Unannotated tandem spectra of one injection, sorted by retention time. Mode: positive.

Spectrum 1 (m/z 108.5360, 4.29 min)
strong (>30%): 87.0019 93.7303 97.5142 98.5122

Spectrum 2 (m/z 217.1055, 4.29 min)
strong (>30%): 111.0506 151.9360 193.1216 200.9514 211.0078 217.1058
medium (5-30%): 80.9492 109.0964 137.1070 177.0179 195.9748
weak (<5%): 139.9686

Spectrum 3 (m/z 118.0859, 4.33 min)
strong (>30%): 118.0876
medium (5-30%): 82.0133 105.0217

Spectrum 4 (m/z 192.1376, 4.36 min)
strong (>30%): 131.9514 169.9485 192.1345
medium (5-30%): 99.0779 119.0477 169.9873

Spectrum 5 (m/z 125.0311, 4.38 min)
strong (>30%): 105.9609 125.0317

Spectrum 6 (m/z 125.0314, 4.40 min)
strong (>30%): 124.0334 124.0799 125.0328 125.0584 125.0962

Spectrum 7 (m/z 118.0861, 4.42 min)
strong (>30%): 118.0863
medium (5-30%): 100.0221 113.0074

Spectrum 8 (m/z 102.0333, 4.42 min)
strong (>30%): 79.0158 88.1758 90.5247 99.5305

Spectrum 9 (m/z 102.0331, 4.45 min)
strong (>30%): 79.0184 88.0210 97.0244 97.0561
medium (5-30%): 91.9775

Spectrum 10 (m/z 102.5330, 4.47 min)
strong (>30%): 79.0343 88.0254 97.0267
medium (5-30%): 84.9576

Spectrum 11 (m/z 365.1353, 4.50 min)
strong (>30%): 151.0990 158.9998 175.0396 190.7914 235.0983 253.1350 303.2822 309.0599 315.1179 343.0237 363.1711 365.1347
medium (5-30%): 242.9786 273.0984 297.1066 323.1044 338.1187

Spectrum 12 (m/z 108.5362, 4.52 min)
strong (>30%): 87.0074 95.0106 96.0073 102.1045

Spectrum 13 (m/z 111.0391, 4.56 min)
strong (>30%): 74.9735 79.0219 88.0239 91.0267 96.0094 99.0137 100.0109 111.0392
medium (5-30%): 97.0249

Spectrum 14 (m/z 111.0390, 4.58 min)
strong (>30%): 79.0237 87.0037 88.0233 96.0092 97.0268 99.0129 99.8829 100.0331 105.0156
medium (5-30%): 99.1096

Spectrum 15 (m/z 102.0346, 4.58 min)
strong (>30%): 79.0181 88.0242 97.0316
medium (5-30%): 88.0769 88.8679 99.8690

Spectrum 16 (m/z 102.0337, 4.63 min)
strong (>30%): 79.0185 88.0218 90.5229 97.0289 99.5317
medium (5-30%): 97.5327

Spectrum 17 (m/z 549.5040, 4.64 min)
strong (>30%): 113.9668 123.1142 175.9931 222.1446 263.9677 321.2314 349.2262 365.0415 367.3506 392.9873 423.1244 505.2839 508.8247 526.9890 527.5004 531.5572 540.5091 544.9365

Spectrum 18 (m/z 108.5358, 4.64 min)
strong (>30%): 86.9759 90.9553 98.5110
medium (5-30%): 87.0835

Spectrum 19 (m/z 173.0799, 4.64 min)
strong (>30%): 92.9007 148.9879 173.0780
medium (5-30%): 93.9363

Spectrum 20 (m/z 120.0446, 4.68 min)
strong (>30%): 84.9622
medium (5-30%): 97.9926

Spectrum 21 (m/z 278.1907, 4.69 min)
strong (>30%): 91.0513 117.0692 139.0763 189.2433 191.0882 192.0871 205.1011 213.1502 236.9646 242.2357 252.1778 255.9135 261.9529 278.1935
medium (5-30%): 184.8876 234.1393 255.0366
weak (<5%): 246.9677

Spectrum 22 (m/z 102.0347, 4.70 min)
strong (>30%): 79.0182 88.0249 89.0217 97.0288

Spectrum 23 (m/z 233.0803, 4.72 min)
strong (>30%): 105.0359 141.8611 145.0684 159.0525 171.0491 203.9410 217.1009 233.0777
medium (5-30%): 122.8980

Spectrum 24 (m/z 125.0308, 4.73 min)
strong (>30%): 81.0171

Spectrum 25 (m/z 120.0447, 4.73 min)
strong (>30%): 84.9583 97.0287 102.9721
medium (5-30%): 106.0203

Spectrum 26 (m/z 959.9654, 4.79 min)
strong (>30%): 959.9692
medium (5-30%): 125.0274 132.9835 265.1028 265.1740 406.7534 521.2950 526.9019 612.2753 649.1666 677.9805 690.1104 695.0753 724.7728 744.7859 752.0899 779.5016 952.3052

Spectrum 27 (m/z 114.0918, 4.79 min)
strong (>30%): 114.0914
medium (5-30%): 96.0834

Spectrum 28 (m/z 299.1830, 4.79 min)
strong (>30%): 299.1857
medium (5-30%): 213.0313 214.9915 232.8424 234.0604 240.9103 242.0286 248.8866 262.0689 283.1805 297.2434

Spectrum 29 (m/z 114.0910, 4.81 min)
strong (>30%): 114.0917
medium (5-30%): 78.0196

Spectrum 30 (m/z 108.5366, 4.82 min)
strong (>30%): 87.0022 98.5104 98.5483
medium (5-30%): 98.4892

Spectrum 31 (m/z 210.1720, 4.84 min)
strong (>30%): 100.0994 125.0318 139.1326 164.1090 165.1369 166.1091 168.9498 175.0924 210.1684
medium (5-30%): 138.1297 153.0875 161.0596 165.0450 170.0134 179.0923

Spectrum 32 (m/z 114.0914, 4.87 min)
strong (>30%): 114.0915
medium (5-30%): 114.0603

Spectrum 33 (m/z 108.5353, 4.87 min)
strong (>30%): 77.9951 87.0019 87.0594

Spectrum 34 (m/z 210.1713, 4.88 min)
strong (>30%): 99.0780 100.0997 119.0890 127.9383 140.9723 142.9977 151.1138 165.0883 169.9901 191.1075 195.1214

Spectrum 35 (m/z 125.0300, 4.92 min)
strong (>30%): 89.9412 106.9414 113.0434 125.0317
medium (5-30%): 105.9487

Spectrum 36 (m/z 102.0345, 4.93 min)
strong (>30%): 79.0157 88.0233 100.0340 102.0322
medium (5-30%): 90.0279 97.0267

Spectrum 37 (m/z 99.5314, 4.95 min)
strong (>30%): 79.0201 80.9939 82.0115 88.0210

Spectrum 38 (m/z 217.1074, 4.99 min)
strong (>30%): 217.1046
medium (5-30%): 95.0843 173.0805

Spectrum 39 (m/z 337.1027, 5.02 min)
strong (>30%): 337.1056
medium (5-30%): 125.0273 138.9052 202.8552 203.0621 212.9906 218.0922 243.9559 254.9349 276.9724 279.0141 285.8730 318.2738
weak (<5%): 153.1785

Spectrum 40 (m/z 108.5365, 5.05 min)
strong (>30%): 86.9945 87.0093 96.0093

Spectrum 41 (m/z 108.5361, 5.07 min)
strong (>30%): 77.0027 87.0037 98.0162

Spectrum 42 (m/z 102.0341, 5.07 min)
strong (>30%): 78.9883 84.9576 88.0263 97.0294

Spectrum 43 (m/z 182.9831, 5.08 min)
strong (>30%): 96.9954 113.9625 114.9558 125.0317 130.9668 141.9630 156.1386 159.9678 162.0044 180.0245
medium (5-30%): 97.9690 155.8372

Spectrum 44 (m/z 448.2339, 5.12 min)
strong (>30%): 133.0657 297.1327
medium (5-30%): 118.9827 129.0582 134.0675 147.0651 151.0723 152.0831 229.0839 244.1019 244.9381 279.1205 291.0184 298.1363 304.0168 316.1035 386.9926 405.1190

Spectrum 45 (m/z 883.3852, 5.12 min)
strong (>30%): 201.0867 294.1604 297.1411 366.6917 400.8091 434.8506 453.1904 454.1909 521.7986 672.8652 747.3212
medium (5-30%): 270.9150 350.2039 519.1591 701.0783 729.8708 839.9914 864.0138

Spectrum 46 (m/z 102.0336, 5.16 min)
strong (>30%): 79.0130 88.0246 97.0281 98.0299

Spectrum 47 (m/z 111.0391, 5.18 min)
strong (>30%): 79.0166 88.0266 90.9470 96.0103 96.9034 97.0288 99.0141 100.0340 102.0302 105.0156
medium (5-30%): 96.9759 111.0401

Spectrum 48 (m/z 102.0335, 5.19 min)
strong (>30%): 79.0183 88.0225 97.0269 100.0344
medium (5-30%): 85.0272 88.1049 91.0513

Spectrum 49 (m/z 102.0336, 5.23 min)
strong (>30%): 88.0239 97.0284
medium (5-30%): 79.0182 84.9649 88.1142 97.0992

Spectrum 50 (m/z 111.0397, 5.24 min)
strong (>30%): 88.0247 98.9019 99.0126
medium (5-30%): 87.0056 108.0172

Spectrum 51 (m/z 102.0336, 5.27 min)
strong (>30%): 79.0181 84.9612 88.0219
medium (5-30%): 91.0266 97.0091 97.0297 99.0245

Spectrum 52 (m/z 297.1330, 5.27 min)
strong (>30%): 133.0662
medium (5-30%): 81.0332 99.0403 105.0726 134.0790 203.0589 216.1031 232.9239 239.2374 257.2315 274.9082 274.9609 279.1234 279.1898 280.1273 281.0631

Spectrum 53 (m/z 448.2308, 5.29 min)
strong (>30%): 133.0704 149.0631 177.0522 248.0935 279.1269 297.1332
medium (5-30%): 202.1225 227.8938 263.9482 285.9636 297.1683 336.8333 337.1106 386.9416 390.9170 409.0455 409.1782 433.1234

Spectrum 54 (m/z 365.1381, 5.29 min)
strong (>30%): 147.0288 186.0435 218.9825 259.0810 307.1199 325.0549 365.1342
medium (5-30%): 229.0808 257.1233 305.2484 312.9303 339.8427 345.1699 361.2605

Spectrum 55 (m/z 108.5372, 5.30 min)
strong (>30%): 88.0210 97.5170 98.5118
medium (5-30%): 86.5038 96.0853 97.3443 100.2230

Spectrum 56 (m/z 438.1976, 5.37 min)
strong (>30%): 438.1988
medium (5-30%): 99.0799 121.0975 198.2298 219.0590 270.1334 309.1823 314.8781 398.1746
weak (<5%): 77.8791 169.0478 248.2376 254.8935 272.8554 325.0191 326.2998 335.0479 354.8882

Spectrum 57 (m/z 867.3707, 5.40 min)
strong (>30%): 453.1672 455.1715
medium (5-30%): 104.0521 188.0908 274.9840 400.9044 437.1951 438.2479 441.0740 453.2351 511.1408 514.8239 591.1168 602.2954 615.0963 639.6481 641.5248 788.2778

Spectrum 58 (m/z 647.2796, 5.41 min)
strong (>30%): 195.0213 217.0803 318.0359 365.1285 437.1208 437.1934 438.2012 442.9422 451.0877 456.7802 468.9391 489.8699 493.1578 499.9309 546.1155 588.4808
medium (5-30%): 547.1147 581.0823

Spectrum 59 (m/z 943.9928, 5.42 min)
strong (>30%): 943.9871
medium (5-30%): 148.9320 344.8670 437.1955 460.9576 475.9953 497.2098 502.6771 518.9412 603.8331 647.0551 669.4089 697.0147 721.9005 738.0240 832.7007 835.0142 849.7095

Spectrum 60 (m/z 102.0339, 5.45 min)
strong (>30%): 87.9930 88.0247 97.0287

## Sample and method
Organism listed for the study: Homo sapiens
MS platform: maXis
Preparation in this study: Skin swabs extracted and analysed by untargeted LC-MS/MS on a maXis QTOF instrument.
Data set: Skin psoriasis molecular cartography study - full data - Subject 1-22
